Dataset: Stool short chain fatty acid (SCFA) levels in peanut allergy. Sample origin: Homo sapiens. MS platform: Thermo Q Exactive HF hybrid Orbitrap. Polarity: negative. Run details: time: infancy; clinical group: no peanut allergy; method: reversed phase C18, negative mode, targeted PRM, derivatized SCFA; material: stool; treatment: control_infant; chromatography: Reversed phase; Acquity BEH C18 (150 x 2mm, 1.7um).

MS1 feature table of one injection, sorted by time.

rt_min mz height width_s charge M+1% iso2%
7.70 415.1633 9.5e3 2 - - -
7.70 207.9845 5.3e3 8 - - -
7.70 316.8971 5.0e3 4 - - -
7.71 199.8990 9.1e3 3 - - -
7.71 239.1231 5.3e3 26 - - -
7.71 243.0097 5.3e3 5 - - -
7.71 177.9517 5.6e3 18 - - -
7.72 367.0724 2.5e4 2 1 18 -
7.72 330.8997 1.5e4 66 - - -
7.72 314.8745 6.6e3 29 - - -
7.72 180.8123 5.7e3 16 - - -
7.72 182.9212 1.6e4 7 - - -
7.72 265.8514 1.0e4 60 - - -
7.72 365.8899 7.3e3 4 - - -
7.72 254.9419 5.1e3 3 - - -
7.73 379.0904 9.3e3 3 - - -
7.73 242.8761 6.1e3 14 - - -
7.73 290.8740 5.6e3 31 - - -
7.73 264.9097 5.1e3 14 - - -
7.74 235.8618 1.3e4 12 - - -
7.74 196.9436 5.0e3 10 - - -
7.74 174.9142 2.2e4 4 - - -
7.74 221.0761 1.5e4 4 - - -
7.74 287.0450 1.2e4 3 - - -
7.74 266.0788 1.2e4 3 - - -
7.74 241.0391 9.0e3 3 - - -
7.74 225.9157 6.6e3 27 - - -
7.74 283.0689 1.4e4 4 - - -
7.74 294.9824 8.2e3 4 - - -
7.74 261.8928 8.1e3 44 - - -
7.74 482.8782 6.3e3 18 - - -
7.74 223.0283 6.2e3 3 - - -
7.75 308.9075 4.9e3 13 - - -
7.75 339.8851 9.7e3 29 - - -
7.75 376.1635 6.5e3 1 - - -
7.75 300.9197 5.7e3 29 - - -
7.76 413.2013 1.0e4 3 - - -
7.76 256.0499 7.5e3 3 - - -
7.76 423.8439 5.3e3 9 - - -
7.77 171.1022 1.8e4 28 - - -
7.77 345.8649 5.0e3 10 - - -
7.77 282.9501 1.2e4 54 - - -
7.77 168.0297 1.0e4 26 - - -
7.77 438.8748 8.1e3 63 - - -
7.78 385.9397 7.9e3 43 - - -
7.78 178.9936 4.9e3 8 - - -
7.78 231.9556 4.8e3 15 - - -
7.79 344.1258 9.2e3 2 - - -
7.79 238.0775 6.4e3 14 - - -
7.79 243.0109 6.0e3 6 - - -
7.79 288.9151 4.8e3 6 - - -
7.79 411.8556 6.1e3 39 - - -
7.79 318.8754 5.6e3 14 - - -
7.79 216.9371 5.0e3 9 - - -
7.80 174.9967 2.1e4 6 - - -
7.80 235.9905 1.3e4 6 - - -
7.80 181.0160 1.1e4 6 - - -
7.80 185.9684 6.9e3 4 - - -
7.80 207.9842 5.4e3 7 - - -
7.80 388.1523 7.5e3 3 - - -
7.81 276.9226 5.7e3 22 - - -
7.81 172.8675 5.6e3 34 - - -
7.81 188.8872 5.0e3 3 - - -
7.81 376.9045 8.5e3 18 - - -
7.82 199.8992 9.6e3 7 - - -
7.83 242.8765 5.6e3 10 - - -
7.83 302.1826 7.4e3 3 - - -
7.83 222.8859 6.0e3 58 - - -
7.83 270.9490 5.0e3 14 - - -
7.84 174.9142 2.2e4 6 - - -
7.84 215.0098 2.0e4 1 - - -
7.84 199.8989 1.0e4 2 - - -
7.84 429.1959 8.9e3 3 - - -
7.84 235.8620 1.3e4 8 - - -
7.84 180.9294 1.1e4 6 - - -
7.84 343.8942 5.3e3 20 - - -
7.85 296.0893 1.1e4 8 - - -
7.85 334.0688 1.0e4 3 - - -
7.85 294.9824 8.7e3 8 - - -
7.85 189.9208 5.4e3 33 - - -
7.85 354.8964 5.0e3 5 - - -
7.87 165.8938 5.9e3 10 - - -
7.87 263.8898 5.9e3 36 - - -
7.87 214.9485 4.9e3 8 - - -
7.88 252.9038 1.6e4 62 - - -
7.88 222.9617 8.9e3 63 - - -
7.88 296.1084 9.1e3 2 - - -
7.88 363.8894 5.0e3 10 - - -
7.89 316.0710 1.8e4 3 - - -
7.89 182.9212 1.6e4 13 - - -
7.89 239.1231 6.3e3 10 - - -
7.89 324.9431 6.0e3 13 - - -
7.89 475.8606 5.8e3 11 - - -
7.89 376.9854 5.5e3 1 - - -
7.89 246.0523 5.1e3 1 - - -
7.89 163.8968 1.3e4 22 - - -
7.89 223.0952 9.4e3 11 - - -
7.89 248.0680 6.7e3 2 - - -
7.89 394.0874 6.6e3 2 - - -
7.89 250.1028 7.4e3 3 - - -
7.89 180.8130 5.9e3 2 - - -
7.89 256.9375 5.6e3 12 - - -
7.89 181.9372 5.6e3 8 - - -
7.89 322.9986 5.1e3 2 - - -
7.90 365.8898 6.9e3 3 - - -
7.90 385.1698 6.8e3 2 - - -
7.91 166.0139 5.5e3 2 - - -
7.91 198.9223 5.4e3 24 - - -
7.92 174.9969 2.3e4 7 - - -
7.92 246.8867 1.3e4 28 - - -
7.92 181.0161 1.1e4 7 - - -
7.92 207.9846 5.6e3 10 - - -
7.92 183.9127 5.2e3 4 - - -
7.92 369.1747 4.9e3 3 - - -
7.92 302.8997 2.3e4 67 - - -
7.92 193.0503 5.5e3 27 - - -
7.92 280.9386 5.3e3 5 - - -
7.93 235.8598 7.2e3 3 - - -
7.93 400.9101 5.9e3 5 - - -
7.94 290.9496 4.9e3 3 - - -
7.94 175.9928 2.1e4 4 - - -
7.94 280.0580 7.7e3 3 - - -
7.95 206.0069 2.8e4 3 - - -
7.95 328.9482 1.4e4 3 - - -
7.95 235.9910 1.3e4 7 - - -
7.95 377.8445 5.8e3 23 - - -
7.95 399.9206 1.4e4 65 - - -
7.95 223.0916 1.3e4 3 - - -
7.95 266.9482 1.2e4 3 - - -
7.95 249.9194 8.0e3 24 - - -
7.95 326.1882 7.3e3 18 - - -
7.95 318.9194 6.6e3 3 - - -
7.95 229.0718 6.6e3 5 - - -
7.95 350.0133 6.3e3 12 - - -
7.95 238.0775 5.3e3 3 - - -
7.96 184.0247 2.9e4 4 - - -
7.96 252.0128 1.5e4 3 - - -
7.96 201.0151 1.3e4 3 - - -
7.96 390.0564 1.1e4 3 - - -
7.96 308.8906 1.0e4 4 - - -
7.96 323.0660 8.1e3 2 - - -
7.96 398.8873 7.3e3 24 - - -
7.96 242.0340 6.9e3 5 - - -
7.96 242.8760 5.6e3 3 - - -
7.96 167.0708 5.1e3 1 - - -
7.96 356.9247 5.0e3 3 - - -
7.96 174.9150 2.2e4 3 - - -
7.96 406.1013 9.0e3 3 - - -
7.96 310.8877 7.1e3 3 - - -
7.96 458.0442 6.6e3 3 - - -
7.96 295.9058 5.1e3 24 - - -
7.96 220.0727 1.9e4 4 - - -
7.96 180.9300 1.1e4 3 - - -
7.96 255.9222 7.3e3 25 - - -
7.96 292.8709 4.9e3 2 - - -
7.97 323.9098 7.2e3 13 - - -
7.97 318.8755 5.9e3 4 - - -
7.98 215.0097 2.3e4 3 - - -
7.98 277.9146 1.4e4 65 - - -
7.98 294.9856 1.0e4 5 - - -
7.98 173.1179 5.7e3 14 - - -
7.98 188.8872 5.1e3 1 - - -
7.98 366.8881 6.0e3 5 - - -
7.99 156.8946 6.6e3 34 - - -
7.99 414.8907 8.9e3 14 - - -
7.99 243.0114 6.9e3 11 - - -
7.99 339.9089 5.8e3 3 - - -
8.00 174.9968 2.2e4 3 - - -
8.00 301.9187 2.1e4 67 - - -
8.00 235.9909 1.3e4 3 - - -
8.00 317.8927 6.3e3 5 - - -
8.00 213.0151 5.3e3 2 - - -
8.00 423.1167 2.3e4 2 1 24 -
8.00 225.1658 1.9e4 2 - - -
8.00 185.9157 5.1e3 8 - - -
8.00 199.0585 5.0e3 4 - - -
8.01 248.0679 7.8e3 2 - - -
8.01 355.8559 7.1e3 8 - - -
8.01 474.1140 7.1e3 1 - - -
8.01 482.8782 5.5e3 5 - - -
8.01 406.1263 1.6e4 3 - - -
8.01 428.1083 1.5e4 2 - - -
8.01 464.8794 7.5e3 63 - - -
8.01 267.8872 5.6e3 29 - - -
8.01 242.8776 5.2e3 2 - - -
8.02 396.0974 2.1e4 3 - - -
8.02 336.0763 1.2e4 2 - - -
8.02 193.9264 6.2e3 63 - - -
8.02 334.8811 5.6e3 3 - - -
8.02 290.9496 5.0e3 2 - - -
8.02 235.9910 1.3e4 2 - - -
8.02 368.0870 1.1e4 1 - - -
8.03 181.0162 1.3e4 4 - - -
8.03 204.9665 1.3e4 8 - - -
8.05 325.9937 2.9e4 5 - - -
8.05 174.9967 2.8e4 6 - - -
8.05 371.0385 2.7e4 3 - - -
8.05 427.9888 2.6e4 2 - - -
8.05 159.0656 1.6e4 2 - - -
8.05 362.8764 2.7e4 66 - - -
8.05 361.0830 2.7e4 5 - - -
8.05 304.1429 2.5e4 4 - - -
8.06 289.1004 2.9e4 5 - - -
8.06 366.0358 2.7e4 4 - - -
8.06 395.0205 2.7e4 4 - - -
8.06 361.9986 2.7e4 5 - - -
8.06 343.0436 2.2e4 4 - - -
8.06 265.1484 2.1e4 10 - - -
8.07 152.0458 2.9e4 4 - - -
8.07 317.0039 2.8e4 5 - - -
8.07 355.0658 2.7e4 3 - - -
8.07 395.9091 2.4e4 5 - - -
8.07 159.9786 1.6e4 52 - - -
8.08 259.9097 1.9e4 4 - - -
8.09 160.9754 2.0e4 6 - - -
8.09 322.8872 2.0e4 5 - - -
8.10 204.9563 2.4e4 3 - - -
8.10 266.9241 1.9e4 4 - - -
8.10 174.9149 2.6e4 8 - - -
8.10 223.0858 1.5e4 2 - - -
8.11 280.0943 1.9e4 3 - - -
8.11 244.9478 1.9e4 4 - - -
8.11 362.8760 1.9e4 4 - - -
8.11 283.9136 1.6e4 4 - - -
8.11 257.9191 1.2e4 3 - - -
8.11 282.9540 9.5e3 2 - - -
8.11 368.8902 2.7e4 6 - - -
8.11 301.9185 1.8e4 4 - - -
8.11 226.9178 1.5e4 2 - - -
8.11 230.8870 1.2e4 2 - - -
8.11 224.9215 1.2e4 2 - - -
8.11 194.9883 9.1e3 2 - - -
8.11 463.8967 8.5e3 2 - - -
8.11 174.8866 7.7e3 2 - - -
8.12 163.8967 1.3e4 2 - - -
8.12 369.8615 1.0e4 3 - - -
8.12 401.9262 9.8e3 2 - - -
8.12 157.0499 9.6e3 2 - - -
8.12 159.1019 9.2e3 2 - - -
8.12 152.9247 8.7e3 2 - - -
8.12 189.0528 8.2e3 2 - - -
8.12 202.9862 7.6e3 1 - - -
8.12 168.0296 1.3e4 3 - - -
8.12 221.9032 9.7e3 2 - - -
8.12 193.9264 9.2e3 2 - - -
8.12 164.0459 8.7e3 2 - - -
8.13 215.8685 2.6e4 3 - - -
8.13 420.8419 1.9e4 5 - - -
8.13 308.9168 1.7e4 4 - - -
8.13 205.8394 1.2e4 2 - - -
8.13 199.9360 1.1e4 2 - - -
8.13 207.8366 9.8e3 2 - - -
8.13 252.9969 9.5e3 3 - - -
8.13 294.9856 8.7e3 2 - - -
8.13 193.9318 6.2e3 1 - - -
8.13 262.9121 2.8e4 4 - - -
8.13 302.8996 2.3e4 68 - - -
8.13 370.8871 1.7e4 3 - - -
8.13 436.8779 1.5e4 3 - - -
8.13 293.8853 1.4e4 3 - - -
8.13 182.9213 1.4e4 2 - - -
8.13 217.8657 1.4e4 2 - - -
8.13 277.8773 1.2e4 1 - - -
8.13 388.8745 1.1e4 2 - - -
8.13 294.8855 1.1e4 1 - - -
8.13 181.9170 1.1e4 2 - - -
8.13 292.1286 1.0e4 2 - - -
8.13 458.8626 9.6e3 1 - - -
8.13 326.1882 9.5e3 1 - - -
8.13 186.9335 9.5e3 2 - - -
8.13 274.9606 8.8e3 2 - - -
8.13 400.9101 8.7e3 3 - - -
8.13 356.9413 7.8e3 2 - - -
8.13 356.8313 7.8e3 1 - - -
8.13 284.9323 6.9e3 2 - - -
8.13 321.1924 6.7e3 1 - - -
8.13 363.8765 6.4e3 1 - - -
8.14 291.8841 2.2e4 5 - - -
8.14 246.9653 1.7e4 1 - - -
8.14 233.9468 1.4e4 3 - - -
8.14 330.8997 1.3e4 3 - - -
8.14 339.9117 1.3e4 1 - - -
8.14 290.0377 1.1e4 2 - - -
8.14 241.8827 1.1e4 2 - - -
8.14 180.8121 9.1e3 3 - - -
8.14 399.9206 9.1e3 2 - - -
8.14 202.9608 9.0e3 2 - - -
8.14 362.9416 9.0e3 2 - - -
8.14 447.9104 8.4e3 2 - - -
8.14 385.9395 8.0e3 2 - - -
8.14 309.8569 7.4e3 2 - - -
8.14 267.1064 7.3e3 1 - - -
8.14 157.0863 5.9e3 2 - - -
8.14 172.9819 5.0e3 2 - - -
8.14 265.1093 2.7e4 3 - - -
8.14 265.8902 1.2e4 2 - - -
8.14 196.9215 7.8e3 1 - - -
8.14 189.9207 7.7e3 2 - - -
8.15 361.8729 1.9e4 5 - - -
8.15 228.1255 1.6e4 3 - - -
8.15 286.9702 1.5e4 3 - - -
8.15 337.8895 1.3e4 2 - - -
8.15 286.9126 1.1e4 2 - - -
8.15 354.9579 7.8e3 2 - - -
8.15 317.0564 5.8e3 1 - - -
8.15 462.8798 9.9e3 2 - - -
8.15 208.9335 2.7e4 9 - - -
8.15 246.8867 2.0e4 3 - - -
8.15 224.9997 1.9e4 2 - - -
8.15 373.9056 1.1e4 3 - - -
8.16 351.9698 2.4e4 6 - - -
8.16 244.9855 1.9e4 1 - - -
8.16 225.0628 1.9e4 2 - - -
8.16 357.1867 1.8e4 2 - - -
8.16 176.8167 1.6e4 4 - - -
8.16 182.9881 1.3e4 5 - - -
8.16 174.9968 2.6e4 10 - - -
8.17 427.9889 2.4e4 3 - - -
8.17 442.1913 2.2e4 3 - - -
8.17 188.9327 2.1e4 5 - - -
8.17 355.0659 2.8e4 3 - - -
8.17 366.0358 2.6e4 5 - - -
8.17 209.1120 1.6e4 5 - - -
8.18 395.0205 2.8e4 5 - - -
8.18 379.9224 2.1e4 4 - - -
8.18 329.1552 1.8e4 4 - - -
8.18 332.0273 1.6e4 6 - - -
8.18 162.8928 1.5e4 4 - - -
8.19 368.0350 2.5e4 3 - - -
8.19 361.9986 2.5e4 5 - - -
8.19 298.9439 2.6e4 11 - - -
8.19 304.1426 2.2e4 3 - - -
8.20 420.9076 2.4e4 2 - - -
8.20 283.9137 2.1e4 3 - - -
8.21 434.9992 2.2e4 3 - - -
8.22 290.0764 2.6e4 3 - - -
8.22 336.0819 2.1e4 3 - - -
8.22 390.8751 1.2e4 2 - - -
8.23 255.9511 2.0e4 2 - - -
8.23 401.9262 1.8e4 3 - - -
8.23 235.9902 1.6e4 2 - - -
8.23 388.8745 1.1e4 3 - - -
8.23 228.9027 1.0e4 5 - - -
8.23 447.9104 9.2e3 2 - - -
8.23 367.0115 8.7e3 2 - - -
8.23 325.9938 1.6e4 3 - - -
8.23 475.2688 1.4e4 1 - - -
8.23 438.8747 1.0e4 4 - - -
8.23 495.8471 9.5e3 12 - - -
8.23 187.9342 9.2e3 2 - - -
8.23 362.9417 7.9e3 6 - - -
8.24 407.2812 2.6e4 2 - - -
8.24 376.1156 2.3e4 2 - - -
8.24 369.8616 1.7e4 2 - - -
8.24 241.8827 1.6e4 59 - - -
8.24 403.8792 1.3e4 2 - - -
8.24 332.9225 1.3e4 1 - - -
8.24 273.9189 9.9e3 59 - - -
8.24 366.9314 9.7e3 2 - - -
8.24 339.9116 9.2e3 2 - - -
8.24 222.8862 7.1e3 2 - - -
8.24 244.9856 1.8e4 46 - - -
8.24 154.9180 9.2e3 33 - - -
8.24 414.8907 8.6e3 18 - - -
8.24 212.0200 8.2e3 25 - - -
8.24 400.9101 7.0e3 8 - - -
8.24 184.9499 6.7e3 2 - - -
8.24 256.9210 6.6e3 6 - - -
8.24 267.8872 6.2e3 15 - - -
8.25 265.1483 1.6e4 42 - - -
8.25 166.9262 1.6e4 23 - - -
8.25 176.8168 1.4e4 9 - - -
8.25 182.9212 1.3e4 1 - - -
8.25 373.9058 1.0e4 3 - - -
8.25 171.1022 1.0e4 7 - - -
8.25 275.9065 9.2e3 5 - - -
8.25 168.9233 8.7e3 6 - - -
8.25 316.8751 6.5e3 27 - - -
8.25 185.0064 6.3e3 8 - - -
8.25 243.0099 6.0e3 3 - - -
8.25 207.9843 6.0e3 2 - - -
8.25 249.0305 5.2e3 3 - - -
8.25 197.9399 1.2e4 39 - - -
8.25 325.8628 1.1e4 21 - - -
8.25 444.1034 8.7e3 2 - - -
8.25 210.9369 7.1e3 34 - - -
8.25 324.9431 5.6e3 12 - - -
8.25 182.9212 1.5e4 1 - - -
8.25 339.8851 1.1e4 2 - - -
8.25 282.9541 1.0e4 7 - - -
8.25 182.9455 7.4e3 20 - - -
8.25 295.8822 5.5e3 2 - - -
8.25 249.9052 5.5e3 16 - - -
8.25 290.8739 5.0e3 2 - - -
8.26 275.8801 2.8e4 63 - - -
8.26 174.9144 2.3e4 5 - - -
8.26 266.9243 1.7e4 52 - - -
8.26 209.9351 1.4e4 60 - - -
8.26 193.9319 7.6e3 59 - - -
8.26 171.0195 7.5e3 4 - - -
